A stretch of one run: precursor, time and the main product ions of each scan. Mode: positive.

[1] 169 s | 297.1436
100.077, 8; 176.106, 5; 180.874, 6; 196.229, 7; 197.089, 100; 198.089, 17; 219.098, 51; 220.104, 9; 220.139, 6; 225.161, 7; 238.012, 7; 256.126, 6; 257.244, 9; 263.085, 10; 271.097, 8; 272.094, 6; 295.240, 11; 297.141, 30

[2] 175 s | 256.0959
105.070, 4; 106.075, 5; 113.040, 6; 118.943, 6; 158.932, 4; 161.056, 13; 168.045, 5; 171.041, 5; 179.103, 5; 185.015, 5; 195.071, 8; 216.085, 5; 226.047, 5; 229.127, 9; 233.088, 5; 253.170, 11; 254.174, 28; 256.094, 100

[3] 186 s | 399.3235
105.951, 10; 122.100, 12; 218.123, 10; 219.840, 10; 254.130, 10; 293.112, 12; 301.149, 10; 308.219, 56; 329.173, 11; 340.248, 54; 341.252, 23; 342.216, 11; 343.014, 10; 380.157, 10; 397.194, 38; 397.258, 11; 397.302, 10; 399.321, 100

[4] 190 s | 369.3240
105.070, 9; 114.103, 8; 119.084, 7; 148.119, 7; 161.127, 7; 165.136, 7; 175.106, 7; 193.055, 7; 233.094, 8; 245.798, 7; 259.098, 8; 278.251, 28; 279.248, 16; 293.142, 8; 302.048, 8; 309.143, 7; 311.222, 10; 369.321, 100

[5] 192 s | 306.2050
107.084, 12; 110.977, 11; 121.997, 10; 135.079, 17; 147.045, 9; 149.034, 14; 149.099, 11; 167.086, 9; 201.054, 10; 211.062, 11; 227.142, 9; 228.082, 11; 228.135, 10; 229.142, 10; 247.128, 9; 279.173, 11; 304.192, 24; 306.201, 100

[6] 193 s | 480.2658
71.878, 7; 134.026, 8; 148.095, 8; 200.093, 7; 213.099, 7; 272.142, 9; 298.121, 8; 301.142, 7; 304.191, 8; 305.149, 8; 349.060, 7; 376.200, 29; 377.209, 11; 390.401, 7; 427.199, 8; 469.730, 8; 478.323, 7; 480.262, 100

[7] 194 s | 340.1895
117.075, 6; 119.084, 6; 145.102, 5; 157.053, 5; 191.069, 5; 213.181, 5; 223.126, 7; 224.138, 5; 240.231, 5; 255.089, 5; 273.101, 6; 284.123, 5; 287.013, 5; 287.174, 6; 288.103, 6; 338.183, 7; 338.219, 5; 340.186, 100

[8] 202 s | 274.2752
117.972, 5; 128.066, 5; 129.072, 5; 156.091, 5; 161.099, 5; 163.106, 5; 169.099, 6; 172.128, 6; 181.083, 7; 193.107, 5; 195.939, 5; 203.100, 5; 215.138, 7; 217.075, 5; 226.923, 6; 235.122, 5; 245.189, 5; 274.272, 100

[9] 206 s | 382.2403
148.072, 7; 167.929, 3; 183.066, 4; 188.106, 3; 203.105, 4; 210.995, 3; 215.083, 3; 234.884, 3; 288.227, 6; 289.237, 4; 305.156, 4; 314.164, 3; 318.238, 15; 341.107, 4; 343.165, 3; 379.248, 5; 380.252, 5; 382.238, 100

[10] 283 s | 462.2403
164.082, 2; 183.060, 3; 194.094, 3; 202.049, 3; 242.979, 3; 302.357, 3; 305.354, 3; 324.977, 3; 325.027, 3; 326.893, 2; 338.173, 3; 348.117, 3; 375.415, 3; 395.040, 3; 397.201, 2; 420.393, 3; 438.013, 3; 462.238, 100

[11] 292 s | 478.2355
175.112, 1; 219.141, 1; 230.880, 1; 249.078, 1; 271.117, 2; 277.227, 2; 303.099, 1; 313.152, 2; 343.198, 1; 352.045, 1; 353.162, 1; 391.928, 2; 421.070, 2; 434.833, 2; 459.458, 1; 473.663, 1; 476.161, 2; 478.232, 100

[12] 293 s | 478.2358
107.083, 1; 161.069, 1; 165.052, 1; 239.204, 1; 274.157, 1; 288.778, 1; 292.150, 1; 305.138, 1; 334.329, 1; 342.159, 1; 351.149, 1; 369.131, 1; 382.995, 1; 396.853, 1; 401.797, 1; 402.875, 1; 422.161, 1; 478.232, 100

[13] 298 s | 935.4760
162.939, 2; 389.910, 2; 437.292, 2; 452.349, 2; 459.497, 2; 476.975, 2; 478.155, 2; 478.233, 100; 478.321, 2; 479.024, 2; 479.236, 29; 480.229, 46; 481.232, 10; 482.231, 5; 483.246, 2; 487.807, 2; 654.725, 2; 726.508, 2

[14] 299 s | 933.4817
94.932, 1; 382.279, 1; 414.261, 1; 420.380, 1; 438.191, 1; 468.764, 1; 477.326, 1; 478.079, 1; 478.232, 100; 478.311, 2; 478.576, 1; 479.233, 22; 480.230, 38; 481.230, 10; 482.233, 1; 564.939, 1; 601.813, 1; 852.988, 1

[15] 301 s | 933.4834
171.077, 1; 217.163, 1; 248.118, 1; 297.094, 1; 357.165, 2; 393.226, 1; 462.699, 1; 478.233, 100; 478.346, 2; 478.454, 1; 479.097, 2; 479.236, 32; 480.232, 37; 481.231, 10; 565.252, 1; 603.220, 1; 613.835, 2; 772.908, 2

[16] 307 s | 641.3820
151.119, 9; 189.052, 8; 206.125, 18; 207.098, 29; 211.042, 9; 229.081, 10; 235.104, 8; 247.130, 13; 257.090, 8; 276.228, 9; 281.075, 8; 288.169, 8; 303.070, 9; 315.188, 23; 333.201, 100; 334.206, 24; 355.195, 13; 408.955, 8

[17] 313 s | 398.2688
97.989, 3; 118.982, 3; 173.095, 4; 179.068, 10; 197.105, 3; 217.122, 3; 219.098, 8; 235.113, 3; 252.755, 3; 260.137, 3; 312.016, 3; 315.156, 7; 355.187, 7; 356.166, 3; 383.210, 8; 395.285, 3; 396.247, 3; 398.266, 100

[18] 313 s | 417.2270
178.096, 11; 179.064, 9; 199.066, 15; 208.100, 8; 219.098, 100; 220.101, 11; 221.113, 8; 235.091, 13; 245.115, 38; 259.133, 9; 260.131, 10; 285.148, 11; 313.179, 21; 314.228, 8; 353.171, 23; 371.178, 16; 373.188, 11; 417.221, 13

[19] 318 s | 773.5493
185.094, 5; 260.134, 6; 277.165, 5; 287.128, 5; 321.171, 5; 398.265, 100; 399.214, 9; 399.272, 49; 400.270, 19; 401.227, 5; 401.275, 5; 417.223, 5; 556.241, 5; 561.742, 5; 577.126, 5; 680.241, 5; 694.099, 5; 712.298, 6

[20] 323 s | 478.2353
153.070, 7; 159.075, 6; 165.019, 6; 176.154, 7; 198.977, 9; 207.102, 6; 212.995, 6; 235.064, 6; 257.068, 7; 326.335, 7; 329.178, 7; 338.147, 6; 356.169, 7; 361.213, 6; 411.209, 10; 425.522, 7; 475.286, 7; 478.232, 100

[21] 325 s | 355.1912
69.079, 11; 139.005, 11; 165.001, 12; 214.771, 11; 233.160, 10; 254.121, 12; 271.129, 14; 273.184, 20; 279.191, 100; 280.194, 23; 284.977, 10; 312.136, 10; 313.096, 10; 325.203, 12; 329.134, 12; 334.144, 10; 339.199, 13; 355.186, 33

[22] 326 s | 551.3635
235.135, 4; 263.131, 33; 264.132, 12; 265.142, 6; 269.142, 7; 281.144, 36; 295.159, 54; 296.160, 14; 299.154, 9; 300.155, 4; 313.167, 50; 314.171, 11; 315.175, 4; 317.165, 4; 331.181, 15; 519.332, 4; 537.362, 4; 551.362, 100

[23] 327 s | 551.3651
251.128, 5; 263.131, 43; 264.134, 8; 265.140, 6; 269.140, 3; 275.203, 2; 279.192, 3; 281.143, 27; 282.143, 4; 295.157, 62; 296.159, 14; 297.168, 2; 299.153, 10; 301.170, 3; 313.167, 53; 314.171, 9; 331.179, 11; 551.359, 100

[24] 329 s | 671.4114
263.134, 4; 273.795, 3; 279.186, 4; 295.156, 7; 300.162, 3; 301.174, 100; 302.179, 20; 303.174, 5; 313.168, 3; 336.228, 3; 351.672, 4; 393.222, 6; 395.257, 3; 415.207, 20; 418.237, 3; 488.233, 5; 668.352, 3; 669.274, 3

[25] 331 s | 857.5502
147.028, 6; 213.082, 5; 279.196, 5; 295.153, 7; 301.173, 100; 302.176, 37; 313.164, 11; 343.121, 5; 465.246, 6; 551.363, 8; 569.352, 7; 573.335, 9; 579.359, 14; 580.335, 6; 580.365, 7; 587.361, 8; 851.549, 5; 857.545, 43

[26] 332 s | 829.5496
259.139, 5; 262.108, 4; 269.111, 5; 274.081, 4; 301.173, 29; 369.066, 4; 433.195, 4; 478.226, 5; 480.242, 4; 528.531, 5; 531.275, 4; 564.324, 4; 573.343, 100; 574.344, 40; 575.346, 14; 576.354, 5; 579.362, 14; 689.375, 4

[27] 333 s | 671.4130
105.064, 5; 195.032, 6; 230.255, 5; 280.197, 5; 301.175, 100; 302.180, 29; 319.193, 6; 339.184, 7; 347.178, 6; 358.148, 7; 393.228, 5; 394.257, 5; 415.210, 20; 416.206, 7; 455.246, 5; 491.565, 5; 653.285, 6; 667.479, 5

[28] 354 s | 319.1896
107.050, 7; 108.016, 7; 134.072, 7; 161.092, 7; 164.082, 22; 171.108, 7; 219.097, 24; 223.075, 7; 229.187, 7; 234.165, 7; 247.091, 7; 259.104, 9; 273.087, 7; 276.214, 7; 282.190, 7; 311.928, 8; 317.206, 35; 319.186, 100

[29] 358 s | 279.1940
65.949, 6; 95.091, 5; 131.047, 5; 149.131, 11; 150.049, 6; 160.121, 6; 161.130, 6; 197.049, 5; 221.968, 6; 231.168, 7; 235.073, 6; 243.925, 6; 247.207, 6; 248.106, 7; 252.097, 7; 277.137, 6; 277.210, 9; 279.193, 100

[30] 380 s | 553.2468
239.193, 6; 351.023, 6; 381.198, 6; 408.187, 6; 428.970, 6; 452.194, 6; 453.226, 11; 454.229, 6; 465.185, 7; 465.237, 7; 479.199, 6; 481.253, 7; 525.250, 10; 526.253, 7; 551.242, 9; 551.273, 11; 551.353, 100; 553.244, 83

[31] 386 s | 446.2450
146.961, 3; 193.041, 4; 213.094, 4; 221.073, 4; 235.174, 3; 266.168, 4; 306.141, 4; 338.231, 3; 356.282, 3; 378.882, 4; 399.212, 6; 404.840, 4; 421.921, 4; 424.747, 4; 443.289, 4; 443.329, 5; 444.334, 11; 446.242, 100

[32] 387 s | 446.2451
221.245, 1; 235.133, 2; 254.121, 1; 280.155, 1; 301.322, 1; 317.139, 1; 318.977, 2; 362.200, 2; 371.664, 1; 384.255, 1; 385.235, 2; 395.162, 1; 410.242, 1; 414.229, 2; 440.912, 2; 443.331, 5; 444.341, 2; 446.243, 100

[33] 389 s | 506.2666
137.057, 1; 166.005, 2; 195.004, 1; 204.060, 1; 219.171, 1; 226.870, 1; 236.072, 1; 260.940, 1; 353.204, 1; 357.847, 1; 379.223, 1; 385.743, 2; 438.462, 1; 442.305, 2; 468.751, 1; 470.084, 1; 504.526, 1; 506.263, 100

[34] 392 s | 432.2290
153.102, 8; 192.104, 8; 204.090, 9; 226.947, 8; 253.974, 9; 293.850, 8; 321.207, 7; 328.690, 8; 336.680, 8; 347.126, 8; 352.706, 8; 378.653, 7; 389.984, 11; 399.101, 7; 429.262, 9; 429.315, 10; 430.320, 11; 432.227, 100

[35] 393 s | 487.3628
139.071, 6; 185.131, 7; 212.754, 9; 221.953, 5; 284.146, 7; 300.918, 6; 301.028, 6; 313.846, 6; 357.210, 6; 361.206, 7; 420.188, 6; 429.159, 6; 433.110, 6; 434.490, 6; 452.244, 8; 453.249, 10; 484.281, 6; 487.360, 100

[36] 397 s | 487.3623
119.093, 3; 228.064, 3; 235.131, 5; 279.192, 4; 294.267, 3; 341.890, 3; 347.162, 3; 359.912, 3; 403.335, 3; 405.360, 3; 410.212, 3; 440.711, 3; 451.536, 3; 452.257, 4; 453.265, 4; 454.253, 5; 485.354, 6; 487.359, 100

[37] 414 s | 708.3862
117.066, 8; 123.855, 8; 259.068, 8; 263.925, 9; 270.841, 10; 348.282, 25; 349.174, 8; 380.169, 8; 382.269, 100; 383.275, 14; 384.281, 11; 423.278, 14; 482.207, 10; 496.253, 8; 500.411, 8; 530.688, 10; 595.316, 8; 704.751, 9

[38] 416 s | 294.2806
90.979, 10; 93.957, 7; 109.100, 9; 127.104, 8; 145.104, 10; 161.135, 9; 170.107, 9; 177.167, 9; 179.104, 10; 179.141, 8; 189.159, 7; 190.181, 9; 203.183, 7; 207.139, 8; 209.114, 8; 250.191, 10; 260.121, 8; 294.277, 100

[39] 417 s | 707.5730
348.286, 38; 349.291, 10; 350.296, 1; 382.272, 100; 383.275, 28; 384.277, 5; 385.278, 1

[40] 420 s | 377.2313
118.156, 6; 133.085, 8; 134.952, 6; 138.082, 6; 157.058, 7; 189.049, 7; 195.125, 9; 199.075, 6; 208.114, 6; 209.118, 7; 214.234, 7; 251.125, 6; 279.152, 6; 280.202, 6; 349.842, 7; 349.902, 7; 358.103, 6; 377.228, 100

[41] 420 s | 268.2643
142.125, 8; 148.046, 6; 155.920, 7; 156.139, 6; 168.065, 8; 180.877, 7; 184.169, 10; 195.881, 8; 196.182, 6; 198.190, 7; 199.218, 7; 209.198, 7; 212.197, 6; 224.043, 6; 244.862, 7; 256.156, 7; 266.094, 8; 268.265, 100

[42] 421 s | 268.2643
113.099, 8; 118.989, 8; 123.112, 6; 125.099, 9; 126.168, 6; 127.079, 8; 135.119, 8; 138.089, 6; 142.123, 8; 179.142, 8; 184.166, 7; 201.167, 6; 205.806, 6; 213.079, 7; 218.230, 7; 227.140, 8; 243.929, 7; 268.263, 100

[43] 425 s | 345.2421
95.048, 1; 124.019, 1; 172.198, 1; 192.814, 1; 203.986, 1; 235.135, 2; 236.914, 1; 240.179, 1; 249.164, 1; 256.841, 1; 259.124, 1; 295.193, 1; 308.083, 2; 314.715, 1; 315.393, 1; 326.029, 1; 343.302, 1; 345.240, 100

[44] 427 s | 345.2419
111.114, 1; 121.102, 1; 140.153, 1; 166.077, 1; 194.929, 1; 196.787, 1; 201.158, 1; 249.896, 1; 274.207, 1; 287.120, 1; 303.146, 1; 311.095, 1; 314.316, 1; 320.903, 1; 325.225, 1; 334.202, 1; 343.220, 2; 345.241, 100

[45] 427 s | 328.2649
86.969, 6; 96.095, 6; 96.865, 8; 110.103, 6; 114.092, 5; 183.119, 5; 188.161, 5; 210.184, 6; 259.114, 7; 262.041, 5; 272.147, 5; 282.274, 8; 293.742, 6; 294.232, 7; 294.277, 100; 295.284, 13; 309.132, 6; 326.302, 7

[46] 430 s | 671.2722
289.124, 4; 292.890, 4; 300.318, 4; 309.052, 4; 345.238, 29; 346.241, 18; 348.287, 100; 349.168, 4; 349.288, 24; 350.299, 5; 369.243, 4; 521.230, 4; 541.259, 4; 567.261, 10; 568.271, 4; 584.272, 6; 646.820, 4; 671.276, 20

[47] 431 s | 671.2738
260.096, 3; 271.170, 3; 345.240, 33; 346.243, 16; 347.190, 3; 347.244, 3; 348.140, 3; 348.289, 100; 349.292, 35; 350.894, 3; 351.294, 4; 432.184, 3; 510.196, 4; 533.348, 3; 567.255, 4; 585.278, 4; 625.273, 3; 671.273, 20

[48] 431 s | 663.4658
279.194, 9; 301.171, 7; 305.170, 5; 339.184, 6; 341.207, 13; 345.238, 100; 346.245, 9; 348.287, 9; 349.291, 6; 369.245, 5; 369.848, 6; 370.245, 6; 412.829, 5; 472.803, 6; 501.246, 7; 542.795, 6; 633.448, 7; 663.464, 42

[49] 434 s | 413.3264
133.060, 7; 135.118, 7; 207.093, 7; 209.011, 9; 216.120, 8; 246.144, 9; 278.887, 8; 311.253, 8; 341.129, 9; 345.242, 23; 346.239, 16; 348.298, 8; 365.900, 7; 373.214, 7; 388.312, 8; 393.179, 8; 411.299, 8; 413.324, 100

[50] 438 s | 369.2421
57.034, 3; 143.090, 3; 177.939, 4; 182.097, 3; 189.103, 3; 211.157, 3; 235.127, 3; 259.129, 6; 280.874, 3; 296.079, 3; 302.117, 3; 323.034, 3; 331.108, 3; 334.074, 3; 340.177, 3; 367.224, 12; 367.733, 4; 369.239, 100

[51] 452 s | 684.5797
236.147, 12; 275.170, 13; 319.224, 18; 343.224, 100; 344.147, 10; 344.229, 29; 345.232, 16; 348.280, 13; 349.281, 8; 361.231, 17; 367.221, 12; 369.239, 12; 432.229, 10; 456.376, 9; 474.382, 11; 567.253, 9; 667.278, 13; 684.573, 33

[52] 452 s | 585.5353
105.002, 10; 148.095, 11; 226.951, 9; 247.241, 9; 273.150, 9; 298.217, 9; 304.261, 100; 305.265, 35; 331.888, 9; 343.240, 13; 361.213, 9; 383.198, 8; 396.216, 9; 398.215, 9; 413.921, 9; 430.220, 10; 511.817, 14; 566.331, 12

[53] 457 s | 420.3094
111.976, 9; 131.004, 9; 149.024, 9; 151.004, 9; 153.070, 12; 199.072, 10; 213.140, 9; 230.086, 9; 251.125, 9; 266.201, 13; 278.123, 9; 284.241, 9; 295.190, 9; 319.254, 10; 332.153, 10; 372.144, 11; 410.079, 11; 420.306, 100

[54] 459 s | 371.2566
121.973, 10; 132.987, 9; 180.075, 10; 231.922, 9; 245.137, 10; 270.305, 11; 273.181, 18; 277.181, 12; 296.162, 10; 331.258, 10; 347.230, 9; 351.232, 11; 352.318, 9; 364.200, 10; 368.669, 10; 369.236, 11; 369.295, 35; 371.254, 100

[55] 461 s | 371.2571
135.079, 4; 137.034, 4; 145.042, 4; 173.981, 4; 215.127, 4; 229.211, 4; 267.174, 5; 274.180, 4; 290.126, 4; 314.284, 5; 328.239, 5; 330.953, 5; 332.708, 4; 333.282, 5; 367.211, 4; 369.242, 17; 369.296, 6; 371.254, 100

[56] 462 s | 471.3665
133.067, 29; 138.103, 28; 207.096, 36; 212.060, 35; 218.924, 30; 273.113, 35; 310.285, 28; 335.229, 30; 368.214, 33; 403.138, 31; 418.237, 34; 448.210, 35; 464.236, 29; 468.330, 38; 468.807, 32; 469.333, 31; 469.376, 40; 471.365, 100

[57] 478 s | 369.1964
160.003, 6; 165.062, 4; 185.086, 5; 235.134, 7; 247.129, 7; 263.133, 33; 264.140, 8; 270.138, 5; 281.143, 14; 291.250, 5; 295.160, 4; 299.153, 6; 301.173, 6; 307.223, 5; 313.166, 7; 357.832, 5; 363.232, 5; 369.194, 100

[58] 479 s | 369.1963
109.065, 4; 151.043, 4; 235.131, 6; 263.129, 13; 264.138, 8; 265.147, 6; 281.142, 7; 282.141, 5; 295.154, 8; 299.147, 6; 304.212, 4; 307.228, 4; 311.183, 4; 314.176, 4; 331.184, 4; 337.167, 5; 348.221, 4; 369.194, 100

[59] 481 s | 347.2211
124.048, 8; 149.130, 10; 187.152, 10; 189.090, 9; 192.110, 24; 209.147, 9; 221.115, 13; 227.125, 9; 233.112, 8; 247.131, 13; 283.202, 8; 301.210, 14; 304.222, 9; 307.220, 11; 329.211, 10; 333.204, 12; 345.240, 31; 347.220, 100

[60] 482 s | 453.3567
166.012, 8; 207.101, 10; 215.053, 8; 216.925, 8; 232.132, 9; 275.083, 8; 304.217, 8; 307.221, 16; 317.215, 8; 325.218, 10; 328.243, 8; 371.138, 9; 381.194, 9; 387.242, 25; 409.230, 23; 420.266, 8; 451.815, 9; 453.351, 100

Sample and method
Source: Cyanobacteria
Acquired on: maXis
Preparation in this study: Cyanobacterial extracts fractionated in 96-well plates, analyzed by LC-ESI-qToF MS/MS on a maXis instrument.
Run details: method: LC-ESI-qToF MS/MS, maXis
Data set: Cyanobacteria
Accession: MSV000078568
